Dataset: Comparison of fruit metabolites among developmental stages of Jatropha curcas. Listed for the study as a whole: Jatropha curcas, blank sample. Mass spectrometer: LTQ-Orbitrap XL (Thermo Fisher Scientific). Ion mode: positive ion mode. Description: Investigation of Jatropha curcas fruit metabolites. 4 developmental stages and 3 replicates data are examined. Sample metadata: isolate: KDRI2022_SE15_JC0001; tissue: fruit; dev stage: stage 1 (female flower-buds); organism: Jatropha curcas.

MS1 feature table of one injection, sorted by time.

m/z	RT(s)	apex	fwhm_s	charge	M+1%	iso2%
511.290	2439	3.1e5	11	1	28	-
546.327	2439	1.8e5	11	1	29	-
529.300	2439	1.1e5	11	1	33	-
309.206	2445	5.1e5	11	1	19	-
291.195	2445	3.8e5	11	1	20	-
493.281	2445	8.2e4	11	1	29	-
335.258	2448	2.8e5	13	1	24	-
261.221	2448	1.1e5	13	1	21	-
537.303	2450	7.1e5	15	1	30	4
515.321	2450	4.7e5	11	1	28	3
553.277	2450	3.3e5	15	1	28	6
863.551	2450	2.4e5	17	-	-	-
1046.662	2450	1.5e5	11	1	60	17
1051.618	2450	1.5e5	11	1	66	22
277.138	2450	1.4e5	11	2	34	-
393.261	2450	1.2e5	13	1	27	-
1067.572	2450	9.7e4	11	2	97	-
171.149	2458	1.9e5	1015	-	-	-
821.540	2458	1.1e5	14	1	58	17
335.219	2473	6.9e5	11	1	18	-
313.237	2473	6.2e5	11	1	20	2
277.216	2473	3.0e5	13	1	22	-
330.264	2473	2.2e5	11	1	16	-
647.448	2473	8.4e4	9	1	40	-
672.416	2476	2.5e5	11	1	31	-
655.389	2478	9.8e4	13	1	39	-
677.371	2478	9.3e4	11	1	33	-
478.292	2482	3.6e5	15	1	23	3
331.188	2484	1.8e5	11	1	20	-
269.174	2484	1.7e5	11	1	14	-
351.253	2484	9.2e4	11	-	-	-
326.232	2484	9.1e4	11	1	18	-
353.268	2486	5.2e5	13	1	22	-
309.206	2486	3.6e5	11	1	20	-
532.347	2488	6.5e5	11	1	26	5
537.303	2488	2.6e5	11	1	31	-
515.321	2488	2.1e5	11	1	31	-
497.310	2488	9.8e4	13	1	27	-
553.277	2488	9.6e4	11	1	26	-
433.258	2489	2.1e5	17	1	30	-
651.316	2491	2.0e5	11	1	42	10
267.195	2493	1.3e5	11	1	19	-
293.202	2495	8.2e4	9	-	-	-
814.486	2495	8.2e4	11	1	48	-
315.193	2497	4.6e5	13	1	19	-
275.200	2497	2.4e5	13	1	20	-
607.396	2497	2.0e5	11	1	37	-
310.237	2497	1.6e5	11	1	18	-
331.167	2497	1.2e5	11	1	18	-
186.596	2497	8.1e4	15	2	26	-
518.324	2499	2.7e5	19	1	25	-
421.346	2499	1.8e5	13	1	33	-
767.582	2499	1.3e5	11	1	56	-
949.749	2500	2.1e5	11	1	63	21
475.378	2500	1.6e5	13	1	37	-
104.107	2506	9.8e4	26	-	-	-
579.283	2508	7.1e5	15	1	26	4
596.310	2508	4.2e5	17	1	30	4
561.272	2508	2.1e5	15	1	34	-
601.265	2508	1.4e5	15	1	25	-
553.425	2510	2.0e5	11	1	41	-
651.316	2513	1.7e5	9	1	43	9
450.285	2513	1.1e5	15	1	26	-
341.250	2517	8.7e4	26	1	21	-
330.264	2519	8.4e4	15	1	22	-
295.226	2521	3.9e5	13	1	21	-
313.237	2521	3.3e5	13	1	18	-
335.219	2521	1.5e5	13	1	17	-
551.351	2523	1.0e5	630	1	26	-
487.297	2526	9.0e4	33	1	36	-
351.253	2528	7.4e5	13	1	22	2
391.245	2528	4.6e5	13	1	22	-
553.425	2528	2.9e5	9	1	38	8
492.308	2528	1.8e5	14	1	24	-
407.219	2530	1.0e5	13	1	22	-
818.412	2531	1.7e5	1003	-	-	-
457.367	2533	7.3e5	11	1	29	4
421.346	2533	1.5e5	11	1	31	-
293.211	2547	7.6e5	14	1	20	2
275.200	2547	3.0e5	14	1	19	-
311.221	2547	1.5e5	14	1	21	-
334.237	2547	8.7e4	12	1	21	-
331.188	2555	5.9e5	12	1	18	-
326.232	2555	4.8e5	12	1	22	-
291.195	2555	1.9e5	12	1	20	-
347.162	2555	1.7e5	12	1	23	-
340.248	2555	1.5e5	12	-	-	-
639.386	2555	1.1e5	8	1	35	-
507.269	2557	3.6e5	39	1	25	2
969.567	2557	2.4e5	25	1	43	18
502.313	2557	2.1e5	35	1	23	-
449.266	2561	2.1e5	37	-	-	-
1052.555	2561	9.3e4	37	2	136	-
991.550	2561	9.2e4	27	1	56	14
523.243	2565	1.3e5	39	-	-	-
819.525	2567	1.2e5	16	1	55	11
325.237	2569	2.6e5	14	1	22	-
1081.584	2577	1.4e5	19	1	46	17
337.273	2579	4.5e5	21	1	24	2
614.330	2579	3.8e5	21	1	28	5
619.285	2579	2.6e5	23	1	27	-
635.259	2579	8.8e4	23	1	28	8
579.292	2582	7.5e5	21	1	28	5
513.305	2588	2.6e5	12	1	28	-
548.342	2588	1.0e5	12	1	33	-
102.128	2598	1.8e5	1134	-	-	-
407.279	2599	4.2e5	11	1	27	3
607.396	2603	1.4e5	12	1	36	9
331.167	2603	1.2e5	16	1	22	-
315.193	2605	5.3e5	16	1	21	-
275.200	2605	5.2e5	18	1	19	2
534.363	2607	3.9e5	12	1	28	5
499.326	2607	2.7e5	14	1	36	3
355.284	2607	2.0e5	11	1	21	-
539.318	2607	1.5e5	14	1	29	-
811.918	2610	2.9e5	902	-	-	-
476.277	2614	2.5e5	22	1	23	-
235.185	2615	1.2e5	33	1	9	-
347.219	2619	6.3e5	13	1	22	2
342.264	2619	3.1e5	11	1	27	-
325.237	2619	1.9e5	21	1	19	-
363.193	2619	1.1e5	13	1	20	-
393.240	2621	1.8e5	46	-	-	-
787.604	2634	4.5e5	556	-	-	-
557.456	2636	1.6e5	11	1	36	8
506.324	2638	6.3e5	17	1	29	3
528.305	2638	9.7e4	13	1	23	-
756.553	2640	2.1e5	558	1	46	-
788.607	2640	1.1e5	497	-	-	-
353.268	2646	2.0e5	12	1	20	-
393.261	2646	9.0e4	12	1	26	-
295.226	2649	3.5e5	15	1	18	-
333.203	2653	3.9e5	13	1	19	-
328.248	2653	1.9e5	11	1	18	-
311.221	2653	1.7e5	13	1	16	-
349.177	2653	8.6e4	13	1	18	-
454.292	2655	3.3e5	17	1	21	-
342.264	2655	1.0e5	11	-	-	-
293.211	2657	7.4e5	13	1	17	1
315.193	2657	1.0e5	13	1	20	-
353.268	2666	3.2e5	11	1	19	-
393.261	2666	1.1e5	11	1	23	-
689.511	2666	8.2e4	400	-	-	-
235.185	2672	8.2e4	81	1	17	-
818.914	2678	1.4e5	1027	-	-	-
541.280	2682	3.9e5	809	-	-	-
607.290	2693	2.4e5	13	1	35	13
365.268	2693	9.2e4	13	1	27	-
466.534	2693	8.5e4	402	-	-	-
423.310	2695	8.3e4	15	1	25	-
277.216	2702	7.9e5	13	1	21	2
336.253	2702	2.4e5	13	1	21	-
317.208	2713	4.4e5	12	1	17	-
611.428	2713	1.7e5	12	1	31	6
1039.672	2716	2.4e5	19	1	61	18
542.321	2716	1.8e5	33	-	-	-
358.368	2716	1.3e5	69	1	21	-
1128.613	2716	9.8e4	24	1	57	19
235.186	2718	8.6e4	14	1	13	-
249.185	2718	8.5e4	10	1	15	-
349.235	2723	1.5e5	10	1	20	-
336.253	2725	9.6e4	11	1	23	-
235.175	2728	8.2e4	78	-	-	-
538.374	2733	9.0e4	11	1	31	-
541.615	2735	1.2e5	665	-	-	-
317.208	2739	1.4e5	11	1	16	-
277.216	2756	2.1e5	13	1	22	-
316.285	2756	8.2e4	13	1	15	-
742.474	2758	1.0e5	12	1	39	10
581.299	2760	1.0e5	21	1	28	6
353.268	2771	2.9e5	10	1	22	-
375.250	2773	1.1e5	10	1	22	-
261.170	2775	1.6e5	13	1	14	8
545.944	2775	1.2e5	504	-	-	-
742.473	2777	1.2e5	12	1	39	11
747.429	2777	8.3e4	13	1	47	10
882.542	2787	1.2e5	11	1	44	14
935.515	2791	8.4e4	19	1	63	21
546.278	2802	9.8e4	528	-	-	-
322.274	2804	9.6e4	15	1	23	-
295.227	2810	9.2e4	13	1	21	-
437.266	2813	1.6e5	49	-	-	-
393.240	2825	4.0e5	49	1	21	2
279.159	2825	1.8e5	13	1	18	-
297.242	2845	6.1e5	22	1	17	1
279.232	2845	2.4e5	14	1	17	-
338.269	2845	1.1e5	16	1	28	-
865.462	2847	4.4e5	23	1	44	10
450.261	2847	4.0e5	40	1	25	3
415.224	2851	3.9e5	34	1	25	3
1026.529	2851	1.2e5	36	2	102	-
235.175	2851	9.4e4	55	-	-	-
520.339	2858	4.0e5	51	-	-	-
349.274	2859	4.6e5	20	1	22	2
455.216	2859	2.0e5	42	1	23	-
261.221	2859	1.4e5	32	1	23	-
647.542	2863	1.2e5	11	1	38	-
959.828	2863	1.0e5	13	1	61	16
521.343	2863	9.9e4	51	-	-	-
235.185	2869	1.1e5	72	-	-	-
226.159	2889	8.6e4	15	1	17	-
102.091	2893	7.7e5	32	-	-	-
353.269	2901	1.3e5	13	1	23	-
391.284	2923	2.8e5	49	1	26	-
543.404	2925	1.1e5	13	1	41	6
102.091	2944	5.5e5	8	-	-	-
307.227	2944	1.4e5	11	1	18	-
327.271	2944	1.2e5	455	-	-	-
102.091	2963	5.7e5	9	-	-	-
415.224	2978	1.1e5	43	1	24	-
943.518	2980	8.8e4	15	1	52	18
324.290	2982	2.1e5	13	1	23	-
457.368	2986	1.9e5	15	1	31	4
439.357	2986	1.6e5	15	1	30	-
938.563	2999	1.2e5	17	1	52	17
228.232	3000	9.6e4	15	1	13	-
961.844	3013	4.0e5	11	1	60	20
355.284	3013	3.8e5	11	1	25	2
649.558	3013	3.7e5	11	1	43	6
706.538	3013	8.7e4	217	1	46	7
522.379	3015	1.0e5	11	1	29	-
1098.886	3028	1.7e5	27	1	71	24
621.342	3028	1.1e5	10	1	43	-
643.588	3028	1.1e5	248	1	45	-
885.791	3028	9.5e4	9	1	55	-
937.862	3028	8.4e4	12	1	62	22
787.582	3030	2.6e5	16	1	50	12
461.330	3030	1.1e5	47	1	26	13
475.297	3038	1.0e5	41	-	-	-
102.091	3047	4.1e5	17	-	-	-
309.242	3047	1.1e5	12	1	22	-
102.091	3076	3.9e5	19	-	-	-
235.175	3076	8.8e4	31	-	-	-
310.310	3080	3.8e5	36	1	22	-
466.534	3080	1.6e5	50	-	-	-
650.626	3092	8.7e4	40	1	41	12
102.091	3100	3.0e5	30	-	-	-
280.264	3113	1.7e5	13	1	21	-
170.097	3113	1.1e5	485	-	-	-
284.295	3118	4.9e5	36	1	19	2
700.599	3136	1.4e5	292	-	-	-
685.635	3136	1.3e5	336	1	43	-
235.175	3140	9.5e4	39	-	-	-
699.596	3141	3.0e5	402	-	-	-
336.326	3141	1.3e5	18	1	24	9
1286.169	3145	8.5e4	272	1	91	52
235.176	3149	9.0e4	19	-	-	-
607.291	3155	2.3e5	23	1	35	8
235.175	3168	8.9e4	30	-	-	-
339.253	3170	8.7e4	11	1	20	-
102.091	3176	2.6e5	118	-	-	-
536.165	3176	1.2e5	32	1	34	24
235.186	3177	9.9e4	54	-	-	-
235.175	3190	9.0e4	62	-	-	-
235.186	3192	8.1e4	30	-	-	-
309.998	3247	1.8e5	373	-	-	-
235.185	3249	1.0e5	75	-	-	-
235.175	3249	9.3e4	20	-	-	-
237.187	3271	1.1e5	888	-	-	-
235.175	3289	1.1e5	39	-	-	-
235.185	3289	9.5e4	38	-	-	-
308.000	3297	1.9e5	506	-	-	-
102.091	3299	2.3e5	50	-	-	-
423.362	3306	7.2e5	18	1	31	4
917.760	3306	1.5e5	14	1	70	23
365.269	3306	1.0e5	18	1	28	-
1051.653	3316	3.3e5	12	1	61	22
235.175	3326	8.8e4	33	-	-	-
382.029	3328	1.3e5	444	-	-	-
663.454	3350	1.4e5	44	-	-	-
235.185	3367	1.2e5	66	-	-	-
235.175	3367	1.2e5	48	-	-	-
256.264	3374	3.7e5	26	1	18	-
235.186	3381	9.5e4	95	-	-	-
593.276	3396	3.8e5	18	1	37	8
235.186	3401	8.5e4	42	-	-	-
381.035	3409	1.9e5	584	-	-	-
235.175	3409	8.5e4	26	-	-	-
102.091	3411	2.5e5	78	-	-	-
144.982	3414	8.3e5	6	-	-	-
111.020	3414	5.3e5	8	-	-	-
